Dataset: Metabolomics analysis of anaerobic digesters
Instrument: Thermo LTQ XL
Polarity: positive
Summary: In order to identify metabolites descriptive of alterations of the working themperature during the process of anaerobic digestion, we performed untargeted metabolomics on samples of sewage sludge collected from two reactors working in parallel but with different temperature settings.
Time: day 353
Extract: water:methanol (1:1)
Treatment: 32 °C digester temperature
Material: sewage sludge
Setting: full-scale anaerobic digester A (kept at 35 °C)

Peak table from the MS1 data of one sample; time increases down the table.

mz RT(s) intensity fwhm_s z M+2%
83.060 951 1.1e4 27 - -
194.592 951 8.9e3 44 - -
218.943 951 8.3e3 20 - -
414.321 951 1.4e4 36 - -
158.993 951 1.0e4 10 - -
90.526 951 8.4e3 8 - -
158.012 952 2.7e5 31 - -
200.018 954 3.6e4 6 - -
223.010 954 1.1e4 12 - -
118.086 955 3.8e4 43 - -
164.104 955 2.5e4 20 - -
114.091 955 2.1e4 10 - -
655.383 955 8.6e3 10 - -
146.093 956 1.9e4 22 - -
256.953 956 1.9e4 15 - -
258.971 956 1.3e4 19 - -
139.989 956 1.0e4 4 - -
261.047 956 1.0e4 13 - -
98.975 957 2.8e4 13 - -
117.113 957 2.3e4 27 - -
96.921 957 1.3e4 24 - -
158.001 957 1.1e4 12 - -
199.941 957 1.0e4 24 - -
104.107 958 1.9e4 20 - -
199.001 958 1.6e4 7 - -
155.154 958 1.3e4 46 - -
268.103 958 1.0e4 8 - -
330.336 958 9.2e3 28 - -
287.116 959 6.4e4 10 - -
81.988 959 6.2e4 118 - -
104.992 959 2.7e4 43 - -
158.985 959 2.5e4 7 - -
458.347 959 2.1e4 36 - -
277.477 959 1.9e4 5 - -
370.295 959 1.7e4 32 - -
159.015 959 1.1e4 24 - -
166.113 959 1.4e4 63 - -
193.143 959 1.1e4 6 - -
163.132 959 9.9e3 4 - -
124.087 959 9.5e3 15 - -
98.965 959 9.1e3 10 - -
321.131 959 8.5e3 11 - -
105.042 960 2.1e4 13 - -
117.114 960 1.6e4 8 - -
232.929 960 1.1e4 20 - -
112.896 961 2.2e4 10 - -
200.032 961 1.4e4 12 - -
325.073 961 1.3e4 21 - -
301.984 961 1.0e4 9 - -
59.073 961 9.7e3 92 - -
192.141 962 5.4e4 39 - -
201.020 962 9.2e3 7 - -
219.037 963 1.7e4 6 - -
355.945 963 1.1e4 10 - -
261.130 963 1.0e4 13 - -
139.992 963 1.0e4 11 - -
307.488 963 9.4e3 4 - -
164.107 964 4.8e4 6 - -
222.026 964 1.3e4 15 - -
411.321 964 1.2e4 9 - -
464.306 964 1.1e4 8 - -
551.355 964 1.1e4 24 - -
90.526 965 1.2e4 15 - -
256.948 966 9.2e3 8 - -
200.014 966 1.1e4 7 - -
87.091 967 1.6e4 9 - -
325.072 967 1.5e4 8 - -
524.305 968 1.4e4 44 - -
168.123 968 1.0e4 27 - -
307.488 969 2.2e4 4 - -
193.143 969 1.3e4 23 - -
207.159 969 1.1e4 23 - -
114.892 969 9.6e3 32 - -
282.013 970 7.8e3 12 - -
158.985 971 2.2e4 26 - -
60.057 971 1.2e4 23 - -
146.099 971 1.2e4 14 - -
568.332 971 1.1e4 6 - -
164.106 972 4.2e4 13 - -
277.478 972 1.4e4 30 - -
590.425 972 1.0e4 14 - -
200.027 973 3.3e4 31 - -
164.114 974 2.3e4 17 - -
164.104 974 1.7e4 13 - -
474.974 974 1.7e4 37 - -
256.939 974 1.6e4 18 - -
217.105 974 1.2e4 8 - -
185.021 974 9.8e3 28 - -
150.094 974 9.6e3 11 - -
88.075 974 7.3e4 84 - -
287.117 974 6.6e4 27 - -
198.950 974 1.8e4 28 - -
243.287 974 1.4e4 38 - -
159.999 974 1.2e4 25 - -
72.879 974 1.1e4 27 - -
130.159 975 8.1e4 214 - -
356.472 975 1.2e4 7 - -
256.947 975 1.0e4 12 - -
158.985 976 1.4e4 30 - -
104.107 977 1.7e4 10 - -
